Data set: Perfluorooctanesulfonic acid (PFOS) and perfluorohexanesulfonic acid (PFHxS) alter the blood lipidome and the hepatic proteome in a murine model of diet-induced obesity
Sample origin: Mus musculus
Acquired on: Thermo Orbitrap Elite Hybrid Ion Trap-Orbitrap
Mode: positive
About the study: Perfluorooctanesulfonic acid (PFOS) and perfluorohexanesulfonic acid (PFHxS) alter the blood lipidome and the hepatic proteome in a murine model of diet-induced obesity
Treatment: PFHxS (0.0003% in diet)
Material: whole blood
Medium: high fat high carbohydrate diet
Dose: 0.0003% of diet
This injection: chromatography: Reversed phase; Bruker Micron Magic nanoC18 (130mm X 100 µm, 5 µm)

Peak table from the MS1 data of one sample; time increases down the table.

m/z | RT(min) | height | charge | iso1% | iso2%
968.797 | 17.86 | 8.0e2 | - | - | -
544.118 | 17.91 | 7.3e2 | - | - | -
447.123 | 17.93 | 2.8e3 | - | - | -
614.179 | 17.93 | 7.0e2 | - | - | -
483.076 | 17.93 | 6.6e2 | - | - | -
356.073 | 17.97 | 2.2e3 | - | - | -
418.995 | 17.97 | 8.7e2 | - | - | -
430.888 | 18.02 | 5.5e3 | - | - | -
428.891 | 18.02 | 2.9e3 | - | - | -
452.870 | 18.02 | 1.7e3 | - | - | -
454.867 | 18.02 | 1.5e3 | - | - | -
522.113 | 18.02 | 7.5e2 | - | - | -
376.899 | 18.07 | 9.6e2 | - | - | -
572.845 | 18.07 | 6.6e2 | - | - | -
702.863 | 18.14 | 1.5e3 | - | - | -
600.869 | 18.17 | 1.0e3 | - | - | -
433.204 | 18.28 | 3.8e3 | 1 | 23 | -
411.222 | 18.28 | 1.9e3 | - | - | -
428.249 | 18.30 | 7.8e2 | - | - | -
371.228 | 18.46 | 4.2e3 | 1 | 21 | -
393.209 | 18.48 | 5.2e3 | 1 | 18 | -
388.254 | 18.48 | 3.5e3 | 1 | 26 | -
537.858 | 18.51 | 8.0e2 | - | - | -
624.236 | 18.51 | 6.5e2 | - | - | -
566.888 | 18.53 | 1.8e3 | - | - | -
452.870 | 18.53 | 1.8e3 | - | - | -
454.867 | 18.53 | 1.5e3 | - | - | -
450.873 | 18.53 | 1.0e3 | - | - | -
456.864 | 18.53 | 7.7e2 | - | - | -
415.194 | 18.56 | 6.6e2 | - | - | -
394.301 | 18.58 | 1.3e3 | - | - | -
385.183 | 18.62 | 7.3e2 | - | - | -
1059.791 | 18.62 | 6.7e2 | - | - | -
509.874 | 18.64 | 1.1e3 | - | - | -
360.032 | 18.64 | 9.3e2 | - | - | -
685.845 | 18.64 | 7.2e2 | - | - | -
696.846 | 18.67 | 2.1e3 | - | - | -
401.215 | 18.85 | 1.5e3 | - | - | -
357.188 | 18.85 | 1.0e3 | - | - | -
515.891 | 18.90 | 1.9e3 | - | - | -
